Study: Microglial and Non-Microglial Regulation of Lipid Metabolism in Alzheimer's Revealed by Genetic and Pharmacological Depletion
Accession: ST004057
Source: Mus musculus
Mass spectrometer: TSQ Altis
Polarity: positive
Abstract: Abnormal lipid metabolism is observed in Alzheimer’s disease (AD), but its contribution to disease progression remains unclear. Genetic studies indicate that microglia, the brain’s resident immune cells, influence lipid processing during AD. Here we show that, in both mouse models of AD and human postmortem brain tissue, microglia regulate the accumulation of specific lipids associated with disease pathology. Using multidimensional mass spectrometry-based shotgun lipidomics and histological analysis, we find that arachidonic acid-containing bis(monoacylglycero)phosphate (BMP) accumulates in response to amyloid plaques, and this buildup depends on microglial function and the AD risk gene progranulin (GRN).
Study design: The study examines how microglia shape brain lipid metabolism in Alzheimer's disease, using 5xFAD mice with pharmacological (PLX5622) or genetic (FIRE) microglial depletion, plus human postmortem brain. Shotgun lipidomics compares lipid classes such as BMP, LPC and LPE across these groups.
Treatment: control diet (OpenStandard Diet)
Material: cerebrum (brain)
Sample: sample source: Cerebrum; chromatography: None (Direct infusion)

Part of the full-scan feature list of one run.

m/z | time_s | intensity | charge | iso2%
628.5 | 357 | 2.6e5 | - | -
963.2 | 357 | 2.5e5 | - | -
617.4 | 358 | 2.3e5 | - | -
881.3 | 358 | 2.7e5 | - | -
903.4 | 358 | 2.7e5 | - | -
685.5 | 358 | 2.4e5 | - | -
616.3 | 358 | 2.3e5 | - | -
964.1 | 359 | 2.4e5 | - | -
608.5 | 359 | 1.4e5 | - | -
992.5 | 360 | 2.6e5 | - | -
970.3 | 360 | 2.6e5 | 1 | -
713.0 | 360 | 2.4e5 | - | -
626.5 | 360 | 2.1e5 | - | -
890.8 | 360 | 2.1e5 | - | -
628.9 | 361 | 2.1e5 | - | -
942.4 | 362 | 2.7e5 | - | -
938.3 | 362 | 2.7e5 | - | -
642.4 | 362 | 2.4e5 | - | -
949.3 | 362 | 2.7e5 | - | -
648.6 | 362 | 2.7e5 | - | -
953.6 | 362 | 2.5e5 | - | -
951.4 | 362 | 2.3e5 | - | -
945.2 | 362 | 2.3e5 | - | -
958.6 | 363 | 2.7e5 | - | -
984.8 | 363 | 2.6e5 | - | -
657.8 | 363 | 2.3e5 | - | -
922.3 | 364 | 2.7e5 | - | -
647.7 | 364 | 2.7e5 | - | -
995.0 | 364 | 2.6e5 | - | -
987.9 | 364 | 2.5e5 | - | -
975.6 | 364 | 2.2e5 | - | -
957.0 | 365 | 2.7e5 | - | -
948.7 | 365 | 2.6e5 | - | -
651.9 | 365 | 2.6e5 | - | -
968.0 | 365 | 2.5e5 | - | -
905.2 | 365 | 2.4e5 | - | -
662.5 | 365 | 2.3e5 | - | -
616.9 | 365 | 2.3e5 | - | -
972.2 | 365 | 2.1e5 | - | -
610.4 | 365 | 2.0e5 | - | -
950.1 | 365 | 1.8e5 | - | -
932.8 | 366 | 2.7e5 | - | -
956.6 | 366 | 2.7e5 | - | -
904.3 | 366 | 2.5e5 | - | -
660.4 | 366 | 2.5e5 | - | -
637.6 | 366 | 2.3e5 | - | -
729.0 | 366 | 2.7e5 | - | -
671.4 | 366 | 2.6e5 | - | -
614.8 | 366 | 2.5e5 | - | -
892.1 | 366 | 2.4e5 | - | -
961.5 | 366 | 2.4e5 | - | -
649.0 | 366 | 2.3e5 | - | -
965.7 | 366 | 2.1e5 | - | -
617.7 | 366 | 1.9e5 | - | -
607.7 | 366 | 1.8e5 | - | -
907.6 | 367 | 2.7e5 | - | -
883.2 | 367 | 2.6e5 | - | -
903.0 | 367 | 2.1e5 | - | -
658.3 | 367 | 2.0e5 | - | -
664.5 | 368 | 2.5e5 | - | -
887.4 | 368 | 2.4e5 | - | -
634.5 | 369 | 2.6e5 | - | -
921.4 | 369 | 2.5e5 | - | -
925.3 | 369 | 2.5e5 | - | -
926.5 | 370 | 2.7e5 | - | -
998.4 | 370 | 2.5e5 | - | -
678.6 | 370 | 2.4e5 | - | -
665.3 | 370 | 2.3e5 | - | -
640.8 | 370 | 2.3e5 | - | -
619.6 | 370 | 2.2e5 | - | -
642.2 | 370 | 1.7e5 | - | -
615.8 | 370 | 2.7e5 | - | -
933.1 | 370 | 2.6e5 | - | -
657.0 | 370 | 2.1e5 | - | -
926.1 | 371 | 2.6e5 | - | -
635.7 | 371 | 2.0e5 | - | -
628.1 | 372 | 2.0e5 | - | -
893.0 | 373 | 2.5e5 | - | -
634.1 | 373 | 2.0e5 | - | -
606.2 | 373 | 1.9e5 | - | -
613.7 | 374 | 2.6e5 | - | -
928.2 | 374 | 2.3e5 | - | -
906.1 | 374 | 2.0e5 | - | -
620.0 | 374 | 1.8e5 | - | -
657.4 | 374 | 2.7e5 | - | -
965.1 | 374 | 2.4e5 | - | -
943.6 | 375 | 2.8e5 | - | -
966.2 | 375 | 2.6e5 | - | -
894.4 | 375 | 2.5e5 | - | -
701.8 | 375 | 2.4e5 | - | -
691.7 | 375 | 2.1e5 | - | -
626.1 | 375 | 1.7e5 | - | -
929.5 | 376 | 2.7e5 | - | -
956.2 | 376 | 2.6e5 | - | -
953.4 | 376 | 2.6e5 | - | -
962.1 | 376 | 2.5e5 | - | -
994.1 | 376 | 2.5e5 | - | -
666.6 | 376 | 2.5e5 | - | -
640.4 | 376 | 2.3e5 | - | -
608.0 | 376 | 2.0e5 | - | -
642.6 | 376 | 1.9e5 | - | -
996.1 | 377 | 2.7e5 | - | -
941.2 | 377 | 2.6e5 | - | -
659.2 | 377 | 2.4e5 | - | -
644.8 | 377 | 2.1e5 | - | -
987.1 | 378 | 2.7e5 | - | -
665.0 | 378 | 2.5e5 | - | -
979.3 | 378 | 2.1e5 | - | -
650.0 | 378 | 2.1e5 | - | -
609.7 | 378 | 1.9e5 | - | -
606.5 | 378 | 1.8e5 | - | -
637.9 | 378 | 1.4e5 | - | -
603.2 | 378 | 2.6e5 | - | -
641.9 | 378 | 2.4e5 | - | -
963.8 | 378 | 2.4e5 | - | -
965.5 | 378 | 2.3e5 | - | -
611.5 | 379 | 2.7e5 | - | -
974.2 | 379 | 2.6e5 | - | -
665.5 | 379 | 2.2e5 | - | -
870.1 | 380 | 2.7e5 | - | -
967.9 | 380 | 2.5e5 | - | -
604.0 | 380 | 2.0e5 | - | -
944.8 | 381 | 2.7e5 | - | -
937.1 | 381 | 2.6e5 | - | -
639.1 | 381 | 2.5e5 | - | -
977.3 | 381 | 2.4e5 | - | -
987.4 | 381 | 2.3e5 | - | -
940.8 | 381 | 1.8e5 | - | -
992.9 | 382 | 2.7e5 | - | -
925.3 | 382 | 2.2e5 | - | -
689.9 | 383 | 2.6e5 | - | -
959.8 | 384 | 2.5e5 | - | -
877.9 | 384 | 2.4e5 | - | -
993.7 | 385 | 2.6e5 | - | -
958.1 | 385 | 2.4e5 | - | -
656.4 | 385 | 2.3e5 | - | -
668.8 | 385 | 1.9e5 | - | -
923.2 | 386 | 2.7e5 | 1 | -
887.5 | 386 | 2.7e5 | - | -
634.1 | 386 | 2.1e5 | - | -
964.7 | 386 | 2.6e5 | - | -
603.0 | 386 | 2.6e5 | - | -
719.8 | 386 | 2.5e5 | - | -
961.3 | 386 | 2.4e5 | - | -
607.0 | 386 | 2.3e5 | - | -
642.7 | 386 | 2.0e5 | - | -
666.1 | 386 | 1.9e5 | - | -
968.2 | 386 | 1.9e5 | - | -
867.3 | 387 | 2.7e5 | - | -
925.6 | 387 | 2.6e5 | - | -
962.6 | 387 | 2.5e5 | - | -
921.8 | 387 | 2.4e5 | - | -
646.4 | 387 | 2.3e5 | - | -
616.4 | 387 | 2.2e5 | - | -
941.9 | 387 | 2.0e5 | - | -
649.9 | 387 | 1.9e5 | - | -
949.8 | 388 | 2.6e5 | - | -
917.5 | 388 | 2.5e5 | - | -
934.2 | 388 | 2.4e5 | - | -
659.2 | 388 | 2.3e5 | - | -
610.1 | 388 | 2.2e5 | - | -
975.0 | 388 | 2.2e5 | - | -
636.2 | 388 | 2.2e5 | - | -
660.1 | 389 | 2.1e5 | - | -
952.7 | 390 | 2.6e5 | 1 | -
964.3 | 390 | 2.6e5 | - | -
661.7 | 390 | 2.4e5 | - | -
626.2 | 390 | 2.0e5 | - | -
983.9 | 390 | 2.7e5 | - | -
613.3 | 390 | 2.7e5 | - | -
970.9 | 391 | 2.6e5 | - | -
913.2 | 391 | 2.1e5 | - | -
988.3 | 392 | 2.6e5 | - | -
981.5 | 392 | 2.5e5 | - | -
996.5 | 392 | 2.5e5 | - | -
638.3 | 392 | 2.5e5 | - | -
979.3 | 392 | 2.4e5 | - | -
940.9 | 392 | 1.6e5 | - | -
635.2 | 393 | 2.4e5 | - | -
997.5 | 394 | 2.6e5 | 1 | -
608.8 | 394 | 2.5e5 | - | -
889.3 | 394 | 2.4e5 | - | -
640.7 | 394 | 2.4e5 | - | -
935.9 | 394 | 2.0e5 | - | -
926.0 | 394 | 2.6e5 | - | -
951.7 | 394 | 2.3e5 | - | -
620.3 | 394 | 2.2e5 | - | -
606.5 | 394 | 2.0e5 | - | -
650.1 | 394 | 1.9e5 | - | -
882.2 | 395 | 2.7e5 | - | -
608.4 | 395 | 2.5e5 | - | -
976.3 | 395 | 2.3e5 | - | -
930.4 | 395 | 2.3e5 | - | -
656.6 | 395 | 1.9e5 | - | -
671.6 | 396 | 2.7e5 | - | -
686.7 | 396 | 2.4e5 | - | -
894.1 | 396 | 2.4e5 | - | -
982.9 | 396 | 2.2e5 | - | -
947.1 | 396 | 2.1e5 | - | -
959.3 | 397 | 2.7e5 | - | -
